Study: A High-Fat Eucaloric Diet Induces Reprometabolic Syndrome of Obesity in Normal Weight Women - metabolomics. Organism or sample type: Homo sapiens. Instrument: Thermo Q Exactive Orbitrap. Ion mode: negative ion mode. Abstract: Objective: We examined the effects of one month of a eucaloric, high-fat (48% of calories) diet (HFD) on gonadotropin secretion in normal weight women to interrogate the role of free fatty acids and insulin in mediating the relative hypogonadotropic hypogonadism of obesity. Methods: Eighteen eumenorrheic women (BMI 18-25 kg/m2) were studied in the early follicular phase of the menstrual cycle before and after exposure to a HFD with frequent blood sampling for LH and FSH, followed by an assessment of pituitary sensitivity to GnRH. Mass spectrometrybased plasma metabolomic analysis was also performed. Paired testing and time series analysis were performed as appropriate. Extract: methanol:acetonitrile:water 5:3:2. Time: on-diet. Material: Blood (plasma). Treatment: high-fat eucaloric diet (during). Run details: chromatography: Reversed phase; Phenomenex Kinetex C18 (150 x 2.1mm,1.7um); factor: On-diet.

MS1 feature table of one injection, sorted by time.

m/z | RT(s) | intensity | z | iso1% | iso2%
576.952 | 98 | 4.9e4 | - | - | -
494.950 | 98 | 4.4e4 | - | - | -
748.945 | 98 | 3.8e4 | - | - | -
520.970 | 98 | 3.7e4 | - | - | -
540.974 | 98 | 3.4e4 | - | - | -
720.915 | 98 | 3.4e4 | - | - | -
680.958 | 98 | 3.3e4 | - | - | -
816.933 | 98 | 3.3e4 | - | - | -
592.926 | 98 | 3.3e4 | - | - | -
524.995 | 98 | 3.0e4 | - | - | -
674.927 | 98 | 2.8e4 | - | - | -
742.916 | 98 | 2.8e4 | - | - | -
510.980 | 98 | 2.7e4 | - | - | -
506.955 | 98 | 2.7e4 | - | - | -
412.946 | 98 | 2.6e4 | - | - | -
480.933 | 98 | 2.4e4 | - | - | -
882.960 | 98 | 2.3e4 | - | - | -
660.913 | 98 | 2.3e4 | - | - | -
630.924 | 98 | 1.7e4 | - | - | -
418.975 | 98 | 2.8e5 | 1 | 11 | -
554.949 | 98 | 1.5e5 | 1 | 17 | 24
428.977 | 98 | 6.6e4 | - | - | -
652.927 | 98 | 6.1e4 | - | - | -
598.955 | 98 | 4.6e4 | - | - | -
802.918 | 99 | 1.9e4 | - | - | -
126.996 | 99 | 9.4e4 | - | - | -
308.979 | 99 | 6.7e4 | - | - | -
458.967 | 99 | 4.9e4 | - | - | -
488.959 | 99 | 3.2e4 | - | - | -
215.129 | 99 | 2.6e4 | - | - | -
404.959 | 99 | 3.9e5 | 1 | 11 | 15
472.946 | 99 | 1.7e5 | - | - | -
346.974 | 99 | 1.3e5 | - | - | -
126.996 | 99 | 9.9e4 | - | - | -
540.934 | 99 | 9.9e4 | - | - | -
584.939 | 99 | 6.8e4 | - | - | -
376.964 | 99 | 6.8e4 | - | - | -
526.918 | 99 | 6.6e4 | - | - | -
420.972 | 99 | 4.3e4 | - | - | -
414.962 | 99 | 4.3e4 | - | - | -
608.921 | 99 | 4.1e4 | - | - | -
638.911 | 99 | 4.0e4 | - | - | -
512.939 | 99 | 3.1e4 | - | - | -
526.956 | 99 | 2.8e4 | - | - | -
564.895 | 99 | 2.6e4 | - | - | -
542.930 | 99 | 2.4e4 | - | - | -
690.925 | 99 | 2.3e4 | - | - | -
398.930 | 99 | 2.1e4 | - | - | -
336.971 | 100 | 4.1e5 | 1 | 7 | 12
390.943 | 100 | 3.0e5 | 1 | 8 | 19
278.950 | 100 | 2.9e5 | - | - | -
360.954 | 100 | 2.3e5 | - | - | -
180.972 | 100 | 2.3e5 | - | - | -
376.928 | 100 | 2.1e5 | - | - | -
122.035 | 100 | 1.7e5 | - | - | -
420.933 | 100 | 1.6e5 | - | - | -
458.931 | 100 | 1.4e5 | - | - | -
264.971 | 100 | 1.2e5 | - | - | -
248.961 | 100 | 1.2e5 | - | - | -
502.936 | 100 | 1.1e5 | - | - | -
278.987 | 100 | 1.1e5 | - | - | -
362.948 | 100 | 1.1e5 | - | - | -
332.959 | 100 | 1.0e5 | - | - | -
346.938 | 100 | 1.0e5 | - | - | -
488.920 | 100 | 1.0e5 | - | - | -
352.946 | 100 | 9.4e4 | - | - | -
434.948 | 100 | 9.2e4 | - | - | -
570.923 | 100 | 9.2e4 | - | - | -
196.983 | 100 | 9.1e4 | - | - | -
444.951 | 100 | 8.6e4 | - | - | -
556.908 | 100 | 7.7e4 | - | - | -
213.085 | 100 | 7.3e4 | - | - | -
428.941 | 100 | 6.7e4 | - | - | -
516.951 | 100 | 6.5e4 | - | - | -
444.915 | 100 | 6.3e4 | - | - | -
430.936 | 100 | 6.1e4 | - | - | -
460.926 | 100 | 5.7e4 | - | - | -
586.898 | 100 | 4.4e4 | - | - | -
542.892 | 100 | 4.3e4 | - | - | -
474.943 | 100 | 4.1e4 | - | - | -
624.895 | 100 | 3.8e4 | - | - | -
330.943 | 100 | 3.7e4 | - | - | -
496.907 | 100 | 3.7e4 | - | - | -
76.003 | 100 | 3.6e4 | - | - | -
512.902 | 100 | 3.6e4 | - | - | -
504.934 | 100 | 3.4e4 | - | - | -
262.955 | 100 | 3.4e4 | - | - | -
430.899 | 100 | 3.3e4 | - | - | -
490.917 | 100 | 3.3e4 | - | - | -
510.923 | 100 | 3.1e4 | - | - | -
400.946 | 100 | 3.1e4 | - | - | -
600.913 | 100 | 2.7e4 | - | - | -
594.884 | 100 | 2.7e4 | - | - | -
436.907 | 100 | 2.6e4 | - | - | -
342.948 | 100 | 2.5e4 | - | - | -
158.006 | 100 | 2.2e4 | - | - | -
302.969 | 100 | 2.2e4 | - | - | -
428.920 | 100 | 2.0e4 | - | - | -
199.069 | 100 | 1.9e4 | - | - | -
198.931 | 100 | 1.9e4 | - | - | -
558.905 | 100 | 1.9e4 | - | - | -
210.962 | 100 | 2.6e5 | - | - | -
308.940 | 100 | 2.5e5 | - | - | -
294.924 | 100 | 1.6e5 | - | - | -
264.935 | 100 | 1.2e5 | - | - | -
406.917 | 100 | 1.2e5 | - | - | -
338.930 | 100 | 1.1e5 | - | - | -
254.968 | 100 | 1.1e5 | - | - | -
348.933 | 100 | 9.3e4 | - | - | -
474.905 | 100 | 8.4e4 | - | - | -
280.945 | 100 | 8.4e4 | - | - | -
250.955 | 100 | 8.2e4 | - | - | -
182.967 | 100 | 7.5e4 | - | - | -
378.923 | 100 | 5.6e4 | - | - | -
318.943 | 100 | 5.5e4 | - | - | -
460.889 | 100 | 4.8e4 | - | - | -
416.920 | 100 | 4.4e4 | - | - | -
446.910 | 100 | 4.3e4 | - | - | -
310.938 | 100 | 4.2e4 | - | - | -
572.882 | 100 | 3.9e4 | - | - | -
332.922 | 100 | 3.9e4 | - | - | -
316.927 | 100 | 3.7e4 | - | - | -
504.895 | 100 | 3.5e4 | - | - | -
422.931 | 100 | 3.4e4 | - | - | -
490.879 | 100 | 3.4e4 | - | - | -
414.905 | 100 | 3.0e4 | - | - | -
408.915 | 100 | 3.0e4 | - | - | -
476.901 | 100 | 2.8e4 | - | - | -
528.876 | 100 | 2.6e4 | - | - | -
498.866 | 100 | 2.5e4 | - | - | -
114.979 | 101 | 1.4e5 | - | - | -
240.952 | 101 | 1.0e5 | - | - | -
100.998 | 101 | 9.8e4 | - | - | -
392.902 | 101 | 9.5e4 | - | - | -
362.912 | 101 | 9.3e4 | - | - | -
158.969 | 101 | 7.2e4 | - | - | -
432.894 | 101 | 4.0e4 | - | - | -
462.885 | 101 | 3.0e4 | - | - | -
346.917 | 101 | 2.6e4 | - | - | -
484.850 | 101 | 2.5e4 | - | - | -
143.969 | 101 | 2.4e4 | - | - | -
326.912 | 101 | 2.0e4 | - | - | -
324.914 | 101 | 8.2e4 | - | - | -
378.886 | 101 | 6.6e4 | - | - | -
364.906 | 101 | 5.4e4 | - | - | -
296.921 | 101 | 3.0e4 | - | - | -
476.863 | 101 | 2.9e4 | - | - | -
448.868 | 101 | 2.3e4 | - | - | -
394.898 | 101 | 2.3e4 | - | - | -
358.923 | 101 | 2.1e4 | - | - | -
196.946 | 102 | 1.5e5 | - | - | -
226.936 | 102 | 8.3e4 | - | - | -
266.929 | 102 | 7.8e4 | - | - | -
310.898 | 102 | 7.8e4 | - | - | -
334.917 | 102 | 7.7e4 | - | - | -
446.874 | 102 | 3.3e4 | - | - | -
394.860 | 102 | 2.2e4 | - | - | -
380.882 | 102 | 2.1e4 | - | - | -
243.075 | 102 | 1.7e4 | - | - | -
280.909 | 102 | 1.3e5 | - | - | -
218.963 | 102 | 1.2e5 | - | - | -
320.901 | 102 | 8.0e4 | - | - | -
334.860 | 102 | 7.8e4 | - | - | -
212.921 | 102 | 7.8e4 | - | - | -
336.875 | 102 | 7.5e4 | - | - | -
350.891 | 102 | 7.0e4 | - | - | -
264.914 | 102 | 6.6e4 | - | - | -
296.883 | 102 | 6.4e4 | - | - | -
229.059 | 102 | 5.7e4 | - | - | -
402.847 | 102 | 5.5e4 | - | - | -
268.888 | 102 | 5.3e4 | - | - | -
183.138 | 102 | 5.3e4 | - | - | -
348.896 | 102 | 5.2e4 | - | - | -
332.901 | 102 | 5.0e4 | - | - | -
364.870 | 102 | 4.8e4 | - | - | -
348.875 | 102 | 4.5e4 | - | - | -
200.889 | 102 | 4.3e4 | - | - | -
418.878 | 102 | 4.3e4 | - | - | -
282.904 | 102 | 4.1e4 | - | - | -
404.863 | 102 | 3.8e4 | - | - | -
386.873 | 102 | 3.5e4 | - | - | -
388.889 | 102 | 3.1e4 | - | - | -
352.849 | 102 | 3.0e4 | - | - | -
418.821 | 102 | 2.9e4 | - | - | -
402.904 | 102 | 2.9e4 | - | - | -
400.889 | 102 | 2.9e4 | - | - | -
434.853 | 102 | 2.8e4 | - | - | -
116.053 | 102 | 2.7e4 | - | - | -
344.907 | 102 | 2.6e4 | - | - | -
276.920 | 102 | 2.5e4 | - | - | -
350.833 | 102 | 2.3e4 | - | - | -
500.824 | 102 | 2.2e4 | - | - | -
280.888 | 102 | 2.0e4 | - | - | -
106.013 | 102 | 2.0e4 | - | - | -
88.987 | 102 | 1.9e4 | - | - | -
195.138 | 102 | 1.8e4 | - | - | -
129.974 | 102 | 1.8e4 | - | - | -
432.836 | 102 | 1.8e4 | - | - | -
137.995 | 102 | 1.5e4 | - | - | -
100.963 | 102 | 2.3e5 | - | - | -
250.898 | 102 | 1.8e5 | - | - | -
144.953 | 102 | 1.7e5 | - | - | -
192.957 | 102 | 1.6e5 | - | - | -
252.914 | 102 | 1.1e5 | - | - | -
236.939 | 102 | 1.1e5 | - | - | -
318.885 | 102 | 1.0e5 | - | - | -
266.872 | 102 | 6.3e4 | - | - | -
248.940 | 102 | 5.8e4 | - | - | -
220.965 | 102 | 5.3e4 | - | - | -
262.904 | 102 | 5.0e4 | - | - | -
304.928 | 102 | 4.5e4 | - | - | -
290.891 | 102 | 4.3e4 | - | - | -
284.886 | 102 | 4.0e4 | - | - | -
180.939 | 102 | 4.0e4 | - | - | -
330.891 | 102 | 3.0e4 | - | - | -
340.880 | 102 | 2.6e4 | - | - | -
306.865 | 102 | 2.6e4 | - | - | -
252.896 | 102 | 2.5e4 | - | - | -
184.925 | 102 | 2.5e4 | - | - | -
260.945 | 102 | 2.4e4 | - | - | -
300.860 | 102 | 2.3e4 | - | - | -
354.897 | 102 | 2.2e4 | - | - | -
178.941 | 103 | 4.3e5 | - | - | -
76.987 | 103 | 1.1e5 | - | - | -
168.951 | 103 | 1.0e5 | - | - | -
116.958 | 103 | 6.6e4 | - | - | -
188.951 | 103 | 5.3e4 | - | - | -
246.929 | 103 | 3.2e4 | - | - | -
179.941 | 103 | 2.4e4 | - | - | -
104.952 | 103 | 1.9e4 | - | - | -
85.003 | 103 | 2.7e5 | - | - | -
129.029 | 103 | 1.1e5 | - | - | -
229.144 | 103 | 9.5e4 | - | - | -
73.015 | 103 | 5.8e4 | - | - | -
222.903 | 103 | 5.7e4 | - | - | -
216.898 | 103 | 5.7e4 | - | - | -
166.936 | 103 | 4.7e4 | - | - | -
73.039 | 103 | 4.6e4 | - | - | -
126.018 | 103 | 3.8e4 | - | - | -
251.129 | 103 | 3.8e4 | - | - | -
160.948 | 103 | 3.5e4 | - | - | -
274.917 | 103 | 2.9e4 | - | - | -
268.912 | 103 | 2.6e4 | - | - | -
194.936 | 103 | 2.0e4 | - | - | -
149.060 | 104 | 3.6e5 | - | - | -
234.924 | 104 | 1.7e5 | - | - | -
159.102 | 104 | 1.4e5 | - | - | -
256.919 | 104 | 1.0e5 | - | - | -
126.030 | 104 | 7.5e4 | - | - | -
295.132 | 104 | 7.2e4 | - | - | -
302.912 | 104 | 5.3e4 | - | - | -
278.901 | 104 | 4.0e4 | - | - | -
170.056 | 104 | 3.6e4 | - | - | -
172.105 | 104 | 3.5e4 | - | - | -
112.003 | 104 | 3.2e4 | - | - | -
324.906 | 104 | 2.8e4 | - | - | -
109.003 | 104 | 2.5e4 | - | - | -
288.875 | 104 | 2.3e4 | - | - | -
114.038 | 104 | 2.3e4 | - | - | -
99.027 | 104 | 2.3e4 | - | - | -
246.075 | 104 | 8.3e4 | - | - | -
134.046 | 104 | 6.9e4 | - | - | -
141.029 | 104 | 6.5e4 | - | - | -
194.057 | 104 | 2.6e4 | - | - | -
140.034 | 104 | 2.3e4 | - | - | -
145.097 | 104 | 3.8e5 | 1 | 9 | -
214.145 | 104 | 3.2e5 | - | - | -
125.034 | 104 | 2.7e5 | - | - | -
200.923 | 104 | 1.6e5 | - | - | -
178.066 | 104 | 1.4e5 | - | - | -
127.112 | 104 | 1.3e5 | - | - | -
152.046 | 104 | 1.2e5 | - | - | -
154.061 | 104 | 1.2e5 | - | - | -
206.929 | 104 | 1.1e5 | - | - | -
169.086 | 104 | 9.3e4 | - | - | -
138.030 | 104 | 9.3e4 | - | - | -
150.946 | 104 | 8.8e4 | - | - | -
321.148 | 104 | 8.1e4 | - | - | -
232.059 | 104 | 6.6e4 | - | - | -
257.066 | 104 | 5.5e4 | - | - | -
153.030 | 104 | 4.8e4 | - | - | -
214.939 | 104 | 4.1e4 | - | - | -
236.971 | 104 | 3.6e4 | - | - | -
355.032 | 104 | 3.6e4 | - | - | -
215.129 | 104 | 3.6e4 | - | - | -
96.019 | 104 | 3.5e4 | - | - | -
167.045 | 104 | 3.4e4 | - | - | -
182.056 | 104 | 3.4e4 | - | - | -
180.041 | 104 | 3.2e4 | - | - | -
69.016 | 104 | 2.9e4 | - | - | -
156.040 | 104 | 2.8e4 | - | - | -
131.045 | 104 | 2.2e4 | - | - | -
271.070 | 105 | 4.3e5 | 1 | 14 | -
225.064 | 105 | 3.3e5 | - | - | -
287.044 | 105 | 2.1e5 | - | - | -
243.160 | 105 | 1.9e5 | - | - | -
299.071 | 105 | 1.8e5 | - | - | -
241.039 | 105 | 1.7e5 | - | - | -
262.621 | 105 | 1.3e5 | - | - | -
151.050 | 105 | 9.6e4 | - | - | -
309.026 | 105 | 8.4e4 | - | - | -
116.049 | 105 | 7.7e4 | - | - | -
227.129 | 105 | 7.2e4 | - | - | -
293.052 | 105 | 7.2e4 | - | - | -
315.182 | 105 | 7.1e4 | - | - | -
301.060 | 105 | 5.6e4 | - | - | -
164.071 | 105 | 5.1e4 | - | - | -
168.041 | 105 | 4.8e4 | - | - | -
90.008 | 105 | 4.5e4 | - | - | -
79.029 | 105 | 4.4e4 | - | - | -
219.077 | 105 | 4.3e4 | - | - | -
339.058 | 105 | 4.2e4 | - | - | -
176.046 | 105 | 3.8e4 | - | - | -
165.041 | 105 | 3.8e4 | - | - | -
94.003 | 105 | 3.7e4 | - | - | -
124.039 | 105 | 3.5e4 | - | - | -
159.113 | 105 | 3.5e4 | - | - | -
204.080 | 105 | 3.4e4 | - | - | -
66.008 | 105 | 3.3e4 | - | - | -
147.030 | 105 | 2.5e4 | - | - | -
385.170 | 105 | 9.9e4 | - | - | -
185.074 | 105 | 7.7e4 | - | - | -
256.156 | 105 | 4.5e4 | - | - | -
311.666 | 105 | 4.2e5 | 2 | 38 | -
193.099 | 105 | 4.1e5 | - | - | -
263.628 | 105 | 2.3e5 | - | - | -
228.160 | 105 | 2.1e5 | - | - | -
247.045 | 105 | 1.2e5 | - | - | -
171.102 | 106 | 4.2e5 | - | - | -
121.039 | 106 | 2.2e5 | - | - | -
241.145 | 106 | 2.0e5 | - | - | -
108.019 | 106 | 1.9e5 | - | - | -
140.045 | 106 | 1.9e5 | - | - | -
174.954 | 106 | 1.4e5 | - | - | -
141.127 | 106 | 1.4e5 | - | - | -
98.035 | 106 | 1.2e5 | - | - | -
234.976 | 106 | 9.1e4 | - | - | -
471.243 | 106 | 7.9e4 | - | - | -
235.974 | 106 | 7.6e4 | - | - | -
132.922 | 106 | 7.4e4 | - | - | -
116.922 | 106 | 7.4e4 | - | - | -
259.028 | 106 | 6.6e4 | - | - | -
135.019 | 106 | 6.1e4 | - | - | -
239.129 | 106 | 5.8e4 | - | - | -
84.019 | 106 | 5.2e4 | - | - | -
183.102 | 106 | 5.1e4 | - | - | -
221.958 | 106 | 5.0e4 | - | - | -
85.039 | 106 | 4.7e4 | - | - | -
257.925 | 106 | 3.8e4 | - | - | -
541.267 | 106 | 3.8e4 | - | - | -
249.080 | 106 | 3.4e4 | - | - | -
84.021 | 106 | 3.2e4 | - | - | -
149.054 | 106 | 3.2e4 | - | - | -
250.906 | 106 | 3.0e4 | - | - | -
213.113 | 106 | 3.0e4 | - | - | -
209.118 | 106 | 2.9e4 | - | - | -
207.942 | 106 | 2.8e4 | - | - | -
181.072 | 106 | 2.7e4 | - | - | -
229.054 | 106 | 3.2e5 | - | - | -
171.048 | 106 | 2.4e5 | 1 | 15 | -
163.076 | 106 | 1.9e5 | - | - | -
261.153 | 106 | 1.7e5 | - | - | -
141.091 | 106 | 1.7e5 | - | - | -
241.092 | 106 | 1.2e5 | - | - | -
166.061 | 106 | 1.2e5 | - | - | -
313.120 | 106 | 1.1e5 | - | - | -
116.024 | 106 | 1.1e5 | - | - | -
210.913 | 106 | 1.0e5 | - | - | -
112.039 | 106 | 9.8e4 | - | - | -
160.051 | 106 | 8.2e4 | - | - | -
94.028 | 106 | 7.2e4 | - | - | -
204.913 | 106 | 7.2e4 | - | - | -
137.046 | 106 | 7.1e4 | - | - | -
237.062 | 106 | 7.1e4 | - | - | -
193.073 | 106 | 6.3e4 | - | - | -
195.086 | 106 | 6.1e4 | - | - | -
67.029 | 106 | 5.8e4 | - | - | -
113.071 | 106 | 5.4e4 | - | - | -
191.057 | 106 | 5.4e4 | - | - | -
283.155 | 106 | 5.4e4 | - | - | -
198.965 | 106 | 5.4e4 | - | - | -
567.318 | 106 | 5.1e4 | - | - | -
194.876 | 106 | 4.5e4 | - | - | -
216.089 | 106 | 4.4e4 | - | - | -
197.118 | 106 | 4.3e4 | - | - | -
177.967 | 106 | 4.1e4 | - | - | -
117.066 | 106 | 3.9e4 | - | - | -
216.918 | 106 | 3.8e4 | - | - | -
243.909 | 106 | 3.7e4 | - | - | -
174.066 | 106 | 3.7e4 | - | - | -
253.145 | 106 | 3.5e4 | - | - | -
206.944 | 106 | 3.5e4 | - | - | -
142.040 | 106 | 3.5e4 | - | - | -
154.883 | 106 | 3.4e4 | - | - | -
94.040 | 106 | 3.3e4 | - | - | -
89.013 | 106 | 3.2e4 | - | - | -
142.061 | 106 | 3.1e4 | - | - | -
299.187 | 106 | 3.0e4 | - | - | -
259.155 | 106 | 2.9e4 | - | - | -
190.062 | 106 | 2.7e4 | - | - | -
